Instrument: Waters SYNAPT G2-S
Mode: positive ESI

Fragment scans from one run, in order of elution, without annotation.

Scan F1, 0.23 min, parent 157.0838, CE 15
145.081[26]
143.131[88]
143.073[100]
133.076[30]
100.928[48]
97.968[30]
93.002[23]

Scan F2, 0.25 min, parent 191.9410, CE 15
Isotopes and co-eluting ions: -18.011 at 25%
184.965[27]
180.217[33]
180.073[77]
179.215[71]
171.187[41]
168.020[51]
161.820[41]
155.917[53]
154.971[25]
154.884[31]
152.914[18]
152.902[35]
146.083[19]
142.930[20]
142.894[24]
138.094[19]
135.044[40]
134.896[100]
133.907[36]
132.907[20]
132.902[24]
126.979[18]
120.084[20]
119.064[35]
118.920[18]
114.959[16]
107.932[32]
105.074[18]
104.959[40]
104.951[17]
99.995[23]
96.061[65]
88.980[22]
76.073[17]
64.028[54]
52.042[51]

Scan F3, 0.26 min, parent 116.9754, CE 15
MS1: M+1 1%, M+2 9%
114.230[100]
73.067[49]
62.747[60]

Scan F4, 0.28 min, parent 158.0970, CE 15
158.098[100]
146.097[27]
144.078[32]
143.071[11]
131.089[33]
114.957[11]
100.932[17]
97.938[27]
71.954[36]
56.966[17]

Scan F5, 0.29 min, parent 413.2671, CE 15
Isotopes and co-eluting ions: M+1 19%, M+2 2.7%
413.265[100]
404.478[18]
386.262[26]
374.736[21]
354.783[32]
350.762[32]
346.994[36]
334.955[21]
334.757[36]
330.839[14]
324.783[19]
320.782[19]
312.172[14]
310.077[18]
306.864[20]
300.885[42]
300.824[13]
298.900[14]
292.862[21]
284.798[31]
276.766[13]
273.338[18]
264.857[24]
259.983[27]
251.882[21]
251.037[14]
235.998[45]
210.874[19]
196.100[18]
194.919[24]
182.937[29]
111.046[39]

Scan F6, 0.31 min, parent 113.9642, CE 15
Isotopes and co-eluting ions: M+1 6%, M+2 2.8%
105.537[39]
102.298[34]
97.356[100]
95.385[42]
93.623[21]
92.835[37]
91.762[42]
90.478[21]
81.060[37]
79.099[28]
77.644[60]
72.339[43]
64.833[72]
60.451[37]
58.674[50]
54.091[27]
50.178[28]

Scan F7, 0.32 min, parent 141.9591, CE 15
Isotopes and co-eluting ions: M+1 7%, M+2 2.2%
132.011[30]
115.057[32]
101.038[31]
89.991[32]
84.083[100]
75.064[28]

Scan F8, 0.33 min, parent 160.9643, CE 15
157.933[64]
146.098[57]
119.941[67]
104.959[100]
100.931[57]
97.972[54]
74.955[61]

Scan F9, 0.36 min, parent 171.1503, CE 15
159.104[55]
157.088[70]
154.064[43]
138.963[100]
138.950[41]
136.058[89]
131.932[43]
131.076[80]
115.054[38]
113.964[55]
92.900[36]
72.937[55]
70.958[34]

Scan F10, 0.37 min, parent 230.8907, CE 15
217.090[56]
214.969[24]
192.938[27]
189.938[19]
188.948[24]
185.009[25]
179.106[13]
177.093[29]
170.914[43]
151.913[38]
150.916[13]
150.909[32]
148.911[97]
144.871[57]
134.893[15]
132.904[100]
130.065[23]
120.975[42]
105.035[14]

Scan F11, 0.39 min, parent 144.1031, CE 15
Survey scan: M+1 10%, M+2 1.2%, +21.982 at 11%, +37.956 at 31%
144.103[53]
144.099[18]
133.010[21]
132.093[100]
126.852[42]
116.860[24]
107.898[24]
100.955[32]
89.993[22]
88.033[76]
87.932[28]
78.029[27]
66.057[21]
59.079[61]

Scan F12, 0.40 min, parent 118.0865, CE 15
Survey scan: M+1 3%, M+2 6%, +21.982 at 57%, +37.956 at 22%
77.956[100]
57.870[69]
52.187[79]
